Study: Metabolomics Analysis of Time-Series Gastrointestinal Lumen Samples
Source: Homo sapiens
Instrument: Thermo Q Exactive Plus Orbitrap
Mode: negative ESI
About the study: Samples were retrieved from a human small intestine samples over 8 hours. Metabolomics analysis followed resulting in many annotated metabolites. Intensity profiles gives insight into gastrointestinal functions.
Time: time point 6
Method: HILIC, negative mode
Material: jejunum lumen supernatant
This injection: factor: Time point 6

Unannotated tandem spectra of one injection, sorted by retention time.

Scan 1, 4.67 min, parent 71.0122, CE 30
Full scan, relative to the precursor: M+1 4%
mz 53.0017 intensity 139
mz 68.9966 intensity 45
mz 71.0122 intensity 1000

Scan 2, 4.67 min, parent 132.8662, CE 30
mz 71.0122 intensity 89
mz 101.1069 intensity 12
mz 115.0018 intensity 121
mz 132.8662 intensity 1000

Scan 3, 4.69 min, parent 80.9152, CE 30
mz 80.9152 intensity 1000

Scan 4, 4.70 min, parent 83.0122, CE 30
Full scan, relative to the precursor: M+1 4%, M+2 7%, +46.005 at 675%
mz 55.0174 intensity 851
mz 76.4147 intensity 67
mz 83.0121 intensity 1000

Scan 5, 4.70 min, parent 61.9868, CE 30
mz 61.9868 intensity 1000

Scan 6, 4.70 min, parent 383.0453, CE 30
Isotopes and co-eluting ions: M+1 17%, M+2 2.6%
mz 60.6206 intensity 209
mz 88.7493 intensity 199
mz 112.9864 intensity 256
mz 141.4216 intensity 213
mz 173.0071 intensity 237
mz 191.0549 intensity 1000

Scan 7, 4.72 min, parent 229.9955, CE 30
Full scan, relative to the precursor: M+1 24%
mz 54.9300 intensity 115
mz 56.9726 intensity 120
mz 72.0157 intensity 136
mz 86.0312 intensity 164
mz 99.0074 intensity 494
mz 100.0107 intensity 793
mz 100.9644 intensity 113
mz 112.0106 intensity 520
mz 112.9866 intensity 271
mz 113.9898 intensity 1000
mz 130.0210 intensity 491
mz 144.0007 intensity 146
mz 150.0548 intensity 190
mz 168.1940 intensity 125
mz 174.0118 intensity 504
mz 203.8257 intensity 118

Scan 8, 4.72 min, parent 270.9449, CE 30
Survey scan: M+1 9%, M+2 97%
mz 78.9172 intensity 1000
mz 114.9004 intensity 23
mz 270.9456 intensity 10

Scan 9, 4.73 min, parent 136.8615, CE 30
mz 61.9165 intensity 24
mz 136.8612 intensity 1000

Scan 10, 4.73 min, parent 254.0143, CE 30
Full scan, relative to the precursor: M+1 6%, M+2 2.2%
mz 61.9868 intensity 1000

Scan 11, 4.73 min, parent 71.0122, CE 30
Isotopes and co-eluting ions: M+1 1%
mz 53.0017 intensity 135
mz 68.9966 intensity 45
mz 71.0122 intensity 1000

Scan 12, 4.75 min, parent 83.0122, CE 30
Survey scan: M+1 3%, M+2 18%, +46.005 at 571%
mz 55.0173 intensity 942
mz 83.0123 intensity 1000

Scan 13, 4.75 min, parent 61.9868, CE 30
mz 61.9868 intensity 1000

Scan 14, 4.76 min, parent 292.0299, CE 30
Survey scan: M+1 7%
mz 62.3218 intensity 103
mz 71.8021 intensity 125
mz 72.9914 intensity 1000
mz 100.0024 intensity 642
mz 100.5948 intensity 108
mz 101.6896 intensity 100
mz 176.5209 intensity 114
mz 280.9011 intensity 122

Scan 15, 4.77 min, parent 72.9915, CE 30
mz 53.2811 intensity 179
mz 59.6235 intensity 168
mz 72.9915 intensity 1000

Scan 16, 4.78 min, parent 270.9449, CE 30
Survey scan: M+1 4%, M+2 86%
mz 74.1701 intensity 21
mz 78.9172 intensity 1000
mz 96.1899 intensity 19
mz 233.3042 intensity 19
mz 270.9478 intensity 23

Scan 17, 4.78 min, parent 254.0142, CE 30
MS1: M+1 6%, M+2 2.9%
mz 61.9868 intensity 1000
mz 65.1590 intensity 10
mz 86.2563 intensity 11
mz 117.7706 intensity 10
mz 166.7269 intensity 11

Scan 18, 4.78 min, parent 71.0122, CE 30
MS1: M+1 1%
mz 53.0017 intensity 120
mz 67.9618 intensity 10
mz 68.9966 intensity 24
mz 71.0122 intensity 1000

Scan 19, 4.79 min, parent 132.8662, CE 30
mz 71.0122 intensity 69
mz 115.0020 intensity 106
mz 128.8880 intensity 10
mz 132.8662 intensity 1000

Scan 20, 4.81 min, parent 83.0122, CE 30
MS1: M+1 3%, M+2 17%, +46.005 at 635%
mz 55.0174 intensity 1000
mz 62.9966 intensity 159
mz 63.8930 intensity 152
mz 83.0122 intensity 875

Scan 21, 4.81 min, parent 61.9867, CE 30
mz 61.9868 intensity 1000

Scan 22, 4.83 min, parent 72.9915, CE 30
mz 64.9815 intensity 162
mz 71.2251 intensity 165
mz 72.9916 intensity 1000

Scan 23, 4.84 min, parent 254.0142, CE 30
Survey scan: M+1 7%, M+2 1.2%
mz 59.4306 intensity 10
mz 61.9868 intensity 1000
mz 64.2009 intensity 12
mz 76.6368 intensity 12
mz 107.7784 intensity 13

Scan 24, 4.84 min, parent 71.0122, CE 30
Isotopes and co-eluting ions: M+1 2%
mz 53.0017 intensity 135
mz 55.1766 intensity 15
mz 68.9966 intensity 30
mz 71.0122 intensity 1000

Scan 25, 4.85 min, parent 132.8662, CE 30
mz 71.0122 intensity 55
mz 71.0207 intensity 11
mz 115.0021 intensity 80
mz 132.8661 intensity 1000

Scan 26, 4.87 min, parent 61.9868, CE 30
mz 61.9868 intensity 1000

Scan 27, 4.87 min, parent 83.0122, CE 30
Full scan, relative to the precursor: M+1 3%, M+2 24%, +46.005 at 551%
mz 55.0173 intensity 565
mz 59.6696 intensity 232
mz 83.0121 intensity 1000

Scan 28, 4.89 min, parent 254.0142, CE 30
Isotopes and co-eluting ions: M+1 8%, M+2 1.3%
mz 52.8512 intensity 11
mz 58.3247 intensity 11
mz 61.9867 intensity 1000
mz 62.3924 intensity 13
mz 63.0676 intensity 12
mz 64.7299 intensity 12
mz 140.9428 intensity 12
mz 200.4099 intensity 29

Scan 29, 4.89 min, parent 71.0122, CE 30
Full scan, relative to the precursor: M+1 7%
mz 53.0017 intensity 121
mz 68.9966 intensity 38
mz 71.0122 intensity 1000

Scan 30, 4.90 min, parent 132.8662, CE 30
mz 71.0121 intensity 62
mz 72.9911 intensity 12
mz 115.0020 intensity 98
mz 132.8662 intensity 1000

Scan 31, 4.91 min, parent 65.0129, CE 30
mz 58.7102 intensity 12
mz 65.0129 intensity 1000

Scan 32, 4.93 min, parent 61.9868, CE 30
mz 61.9868 intensity 1000

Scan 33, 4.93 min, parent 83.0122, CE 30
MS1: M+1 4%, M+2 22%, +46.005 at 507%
mz 55.0174 intensity 1000
mz 69.9454 intensity 365
mz 71.9869 intensity 499
mz 83.0125 intensity 654

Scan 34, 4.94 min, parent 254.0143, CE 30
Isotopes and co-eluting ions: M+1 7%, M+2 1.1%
mz 61.9868 intensity 1000
mz 62.7443 intensity 11
mz 76.1940 intensity 12
mz 78.7024 intensity 12
mz 94.9080 intensity 12
mz 120.2510 intensity 11
mz 127.7691 intensity 11
mz 186.4301 intensity 11
mz 200.4106 intensity 49

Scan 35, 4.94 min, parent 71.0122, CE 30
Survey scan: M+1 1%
mz 53.0018 intensity 144
mz 55.6047 intensity 15
mz 58.1974 intensity 16
mz 68.9967 intensity 31
mz 71.0122 intensity 1000

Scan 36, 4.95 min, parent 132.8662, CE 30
mz 71.0124 intensity 60
mz 72.9911 intensity 9
mz 115.0020 intensity 61
mz 132.8662 intensity 1000

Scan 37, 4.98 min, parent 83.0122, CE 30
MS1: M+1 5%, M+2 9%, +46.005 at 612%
mz 55.0174 intensity 949
mz 64.8924 intensity 56
mz 83.0122 intensity 1000

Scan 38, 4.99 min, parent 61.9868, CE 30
mz 61.9868 intensity 1000

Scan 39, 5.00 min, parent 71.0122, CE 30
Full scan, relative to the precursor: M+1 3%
mz 53.0017 intensity 122
mz 68.9966 intensity 36
mz 71.0122 intensity 1000

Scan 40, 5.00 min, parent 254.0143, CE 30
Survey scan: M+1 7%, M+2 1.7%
mz 61.9868 intensity 1000

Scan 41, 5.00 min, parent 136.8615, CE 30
mz 59.8948 intensity 17
mz 127.1706 intensity 18
mz 136.8612 intensity 1000

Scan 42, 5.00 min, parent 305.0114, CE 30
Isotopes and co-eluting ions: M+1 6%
mz 68.9941 intensity 263
mz 70.0321 intensity 25
mz 112.9840 intensity 1000
mz 126.1635 intensity 25

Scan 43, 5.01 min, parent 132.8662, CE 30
mz 56.9607 intensity 7
mz 71.0123 intensity 49
mz 72.9911 intensity 8
mz 115.0019 intensity 93
mz 132.8661 intensity 1000

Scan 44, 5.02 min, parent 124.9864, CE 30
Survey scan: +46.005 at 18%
mz 83.0089 intensity 45
mz 96.7931 intensity 51
mz 96.9915 intensity 1000
mz 124.9864 intensity 564

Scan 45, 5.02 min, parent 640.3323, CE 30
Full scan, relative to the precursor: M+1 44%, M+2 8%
mz 74.0232 intensity 178
mz 99.0071 intensity 17
mz 111.0070 intensity 15
mz 112.9860 intensity 31
mz 142.9966 intensity 31
mz 173.0063 intensity 11
mz 199.9490 intensity 15
mz 269.9445 intensity 12
mz 385.8793 intensity 11
mz 448.3052 intensity 1000

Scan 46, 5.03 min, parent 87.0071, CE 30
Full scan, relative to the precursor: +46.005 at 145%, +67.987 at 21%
mz 86.4851 intensity 122
mz 87.0070 intensity 1000

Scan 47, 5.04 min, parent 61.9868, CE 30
mz 61.9868 intensity 1000

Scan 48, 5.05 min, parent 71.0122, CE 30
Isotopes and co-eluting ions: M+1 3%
mz 53.0017 intensity 127
mz 68.9966 intensity 40
mz 71.0122 intensity 1000

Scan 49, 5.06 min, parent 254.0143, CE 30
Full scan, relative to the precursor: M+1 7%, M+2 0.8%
mz 61.9868 intensity 1000

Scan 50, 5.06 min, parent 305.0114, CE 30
mz 50.7037 intensity 23
mz 68.9941 intensity 270
mz 75.1285 intensity 23
mz 88.4293 intensity 25
mz 102.1448 intensity 24
mz 112.9839 intensity 1000
mz 198.9493 intensity 26
mz 200.6881 intensity 44
mz 228.6089 intensity 24
mz 239.3900 intensity 27

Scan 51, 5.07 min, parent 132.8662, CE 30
mz 71.0121 intensity 46
mz 115.0021 intensity 78
mz 132.8662 intensity 1000

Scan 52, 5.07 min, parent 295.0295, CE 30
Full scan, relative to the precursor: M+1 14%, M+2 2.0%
mz 59.0121 intensity 323
mz 79.9560 intensity 92
mz 103.0021 intensity 1000
mz 154.9956 intensity 44

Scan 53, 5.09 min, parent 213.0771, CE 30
mz 63.9609 intensity 52
mz 64.9687 intensity 141
mz 93.0528 intensity 11
mz 142.0031 intensity 9
mz 145.0128 intensity 15
mz 147.0993 intensity 41
mz 148.1114 intensity 10
mz 149.1150 intensity 107
mz 197.9900 intensity 47
mz 213.0770 intensity 1000

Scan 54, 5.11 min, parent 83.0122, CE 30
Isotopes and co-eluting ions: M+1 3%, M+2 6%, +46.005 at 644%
mz 51.8525 intensity 98
mz 54.5615 intensity 85
mz 55.0173 intensity 976
mz 83.0123 intensity 1000

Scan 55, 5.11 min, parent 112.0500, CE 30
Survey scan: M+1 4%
mz 56.0206 intensity 7
mz 60.0419 intensity 7
mz 83.0123 intensity 9
mz 84.0155 intensity 35
mz 112.0500 intensity 1000

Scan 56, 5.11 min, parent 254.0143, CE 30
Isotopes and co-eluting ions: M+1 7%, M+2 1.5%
mz 61.9867 intensity 1000
mz 142.9972 intensity 10

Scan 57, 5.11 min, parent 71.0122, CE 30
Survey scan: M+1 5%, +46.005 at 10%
mz 53.0017 intensity 127
mz 56.9538 intensity 6
mz 68.9967 intensity 46
mz 71.0122 intensity 1000

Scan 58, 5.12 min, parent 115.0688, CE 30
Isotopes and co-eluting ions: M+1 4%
mz 114.9331 intensity 12
mz 115.0192 intensity 10
mz 115.0688 intensity 1000

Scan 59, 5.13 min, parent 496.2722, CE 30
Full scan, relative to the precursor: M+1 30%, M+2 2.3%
mz 124.0654 intensity 10
mz 124.0744 intensity 7
mz 424.0416 intensity 6
mz 496.2720 intensity 1000

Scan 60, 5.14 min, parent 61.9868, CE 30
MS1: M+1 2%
mz 52.9625 intensity 6
mz 61.9868 intensity 1000
